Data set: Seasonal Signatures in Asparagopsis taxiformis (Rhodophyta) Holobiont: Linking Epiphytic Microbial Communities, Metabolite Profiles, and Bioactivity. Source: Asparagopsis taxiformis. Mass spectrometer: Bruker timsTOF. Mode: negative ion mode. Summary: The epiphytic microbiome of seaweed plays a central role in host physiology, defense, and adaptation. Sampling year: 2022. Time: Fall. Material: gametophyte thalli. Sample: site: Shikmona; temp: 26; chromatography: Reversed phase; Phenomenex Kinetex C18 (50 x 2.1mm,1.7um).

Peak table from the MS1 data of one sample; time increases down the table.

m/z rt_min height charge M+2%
220.914 13.84 1.6e3 - -
237.099 13.84 1.4e3 - -
496.797 13.84 1.4e3 - -
456.804 13.86 2.0e3 - -
204.914 13.88 2.9e3 - -
244.906 13.88 2.4e3 - -
350.840 13.90 3.1e3 - -
284.868 13.91 3.8e3 - -
352.864 13.91 2.3e3 - -
390.832 13.91 2.2e3 - -
116.973 13.93 1.5e3 - -
292.193 13.95 3.9e3 - -
286.891 13.97 1.9e3 - -
206.155 13.99 3.0e3 - -
300.811 13.99 1.5e3 - -
311.169 14.01 2.3e3 - -
171.139 14.01 1.5e3 - -
180.926 14.04 1.7e3 - -
305.216 14.06 2.5e3 - -
392.855 14.06 1.5e3 - -
325.185 14.09 2.6e3 - -
359.263 14.12 1.1e3 - -
339.200 14.16 4.5e3 - -
274.182 14.18 2.2e3 - -
473.284 14.22 3.6e3 - -
196.870 14.22 2.0e3 - -
135.895 14.23 1.5e3 - -
184.864 14.27 1.5e3 - -
327.180 14.27 1.4e3 - -
443.142 14.29 1.8e3 - -
236.107 14.29 1.4e3 - -
199.171 14.31 3.5e3 - -
419.152 14.33 2.7e3 - -
216.854 14.33 2.7e3 - -
489.269 14.33 1.4e3 - -
475.385 14.34 2.3e3 - -
158.939 14.34 1.8e3 - -
383.175 14.34 1.7e3 - -
330.291 14.36 4.3e3 - -
497.341 14.36 3.6e3 - -
469.239 14.36 1.4e3 - -
130.944 14.38 1.6e3 - -
256.847 14.40 2.6e3 - -
421.149 14.40 1.4e3 - -
533.352 14.42 3.1e3 1 -
409.265 14.42 2.9e3 - -
617.483 14.42 1.9e3 - -
343.268 14.42 1.8e3 - -
100.934 14.43 4.5e3 - -
225.186 14.43 1.9e3 - -
367.164 14.43 1.5e3 - -
718.315 14.45 3.8e3 - -
519.392 14.45 3.7e3 1 -
702.597 14.45 3.3e3 - -
375.294 14.45 2.7e3 - -
429.248 14.45 2.6e3 - -
307.196 14.45 2.4e3 - -
642.576 14.45 2.2e3 - -
493.390 14.45 1.8e3 - -
188.906 14.45 1.5e3 - -
221.067 14.45 1.4e3 - -
288.779 14.45 1.2e3 - -
687.579 14.47 2.6e3 1 -
453.271 14.47 2.4e3 - -
449.295 14.47 1.8e3 - -
498.344 14.47 1.4e3 - -
499.339 14.47 1.2e3 - -
679.549 14.48 3.5e3 - -
467.231 14.48 2.8e3 - -
312.292 14.48 2.6e3 - -
172.843 14.48 1.7e3 - -
331.289 14.48 1.1e3 - -
174.887 14.50 3.2e3 - -
213.186 14.50 2.3e3 - -
240.079 14.50 1.7e3 - -
587.340 14.50 1.7e3 - -
465.225 14.52 1.9e3 - -
878.470 14.52 1.4e3 - -
700.325 14.54 3.4e3 1 -
682.334 14.54 2.5e3 - -
703.597 14.54 1.4e3 - -
391.311 14.54 1.3e3 - -
686.309 14.55 2.0e3 - -
680.550 14.55 1.7e3 - -
668.318 14.55 1.2e3 - -
641.574 14.57 4.2e3 - -
172.958 14.57 2.4e3 - -
135.895 14.57 1.8e3 - -
512.362 14.59 1.6e3 - -
662.328 14.59 1.4e3 - -
676.269 14.60 2.6e3 - -
198.897 14.60 2.0e3 - -
276.875 14.62 2.2e3 - -
465.314 14.62 1.5e3 - -
239.202 14.64 2.5e3 - -
719.319 14.64 1.3e3 - -
299.045 14.68 1.5e3 - -
156.955 14.77 1.8e3 - -
261.060 14.77 1.3e3 - -
